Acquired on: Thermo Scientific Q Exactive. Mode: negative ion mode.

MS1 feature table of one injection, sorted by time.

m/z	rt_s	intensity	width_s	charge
239.013	129	8.0e5	8	-
432.221	130	6.8e5	6	1
290.083	130	2.2e5	5	2
268.997	130	2.0e5	9	-
434.237	130	1.5e5	5	1
269.212	130	1.4e5	5	1
298.072	130	1.2e5	9	-
373.180	130	4.2e5	5	1
281.114	130	2.0e5	7	-
229.181	130	1.3e5	6	-
217.017	130	9.9e4	9	-
303.109	130	3.7e5	7	2
257.176	130	2.7e5	6	1
183.175	131	1.5e5	5	-
551.267	131	1.4e5	7	1
281.619	131	1.4e5	6	2
293.612	131	1.8e5	11	2
451.273	131	1.2e5	5	1
307.627	132	2.4e5	8	2
387.160	132	1.2e5	5	1
497.167	132	2.1e5	6	1
209.118	132	1.7e5	6	-
203.002	132	1.0e5	14	-
241.072	133	1.5e5	6	2
239.129	133	2.6e5	7	1
513.288	134	1.9e5	14	1
269.131	134	1.2e5	6	-
475.180	135	1.5e5	9	1
334.902	135	1.0e5	7	-
450.301	135	1.2e5	5	-
301.627	137	2.0e5	9	2
221.083	137	1.5e5	8	-
430.332	137	4.7e5	5	1
473.164	137	2.4e5	9	1
313.238	137	1.4e5	6	-
269.118	137	1.2e5	7	-
440.316	137	1.2e5	5	1
291.160	137	1.1e5	5	-
296.607	137	6.0e5	8	-
271.228	137	2.4e5	5	1
428.317	137	1.6e5	6	1
343.170	137	1.4e5	6	1
426.301	138	2.4e5	5	1
137.024	138	1.7e5	6	-
181.087	138	1.6e5	7	-
416.317	138	1.8e5	5	1
232.024	138	1.2e5	5	-
276.128	138	1.0e5	6	-
277.145	138	2.0e5	5	-
171.012	138	1.2e5	6	-
275.593	138	1.0e5	4	-
402.301	139	3.5e5	5	1
308.635	139	3.3e5	8	2
300.087	139	1.1e5	5	-
430.184	139	1.3e5	5	-
94.980	139	8.5e5	16	-
769.501	139	7.2e5	6	1
396.348	139	7.1e5	6	1
360.200	139	5.9e5	5	1
593.228	139	4.4e5	9	-
392.317	139	2.5e5	5	-
325.217	139	2.2e5	6	-
382.332	139	2.2e5	5	-
394.332	139	2.1e5	5	-
348.141	139	1.8e5	5	-
339.327	139	1.2e5	4	-
305.625	139	1.0e5	4	-
368.316	140	3.8e5	4	-
363.326	140	3.7e5	5	-
516.307	140	2.9e5	10	-
263.130	140	2.8e5	8	-
339.217	140	2.5e5	5	1
312.132	140	2.0e5	5	2
473.257	140	1.0e5	5	-
655.472	140	7.9e5	4	1
283.243	140	6.5e5	3	-
363.209	140	3.0e5	5	1
423.220	140	2.7e5	4	-
93.034	140	1.6e5	10	-
355.167	140	1.6e5	5	-
328.421	140	1.4e5	3	-
315.127	140	1.3e5	5	-
255.212	140	1.1e5	4	-
333.279	141	5.0e5	6	-
300.619	141	2.4e5	16	-
276.138	141	1.4e5	4	-
359.296	141	1.3e5	4	-
369.320	141	1.1e5	4	-
465.267	141	1.1e5	4	-
283.191	141	2.4e5	7	-
285.596	141	2.4e5	5	-
351.326	141	1.3e5	3	-
371.165	141	1.0e5	4	-
453.231	141	9.8e4	5	-
357.279	141	6.8e5	5	1
337.310	141	6.0e5	5	1
657.488	141	5.6e5	3	1
327.039	141	4.9e5	3	-
269.139	141	4.1e5	5	-
345.244	141	2.5e5	5	-
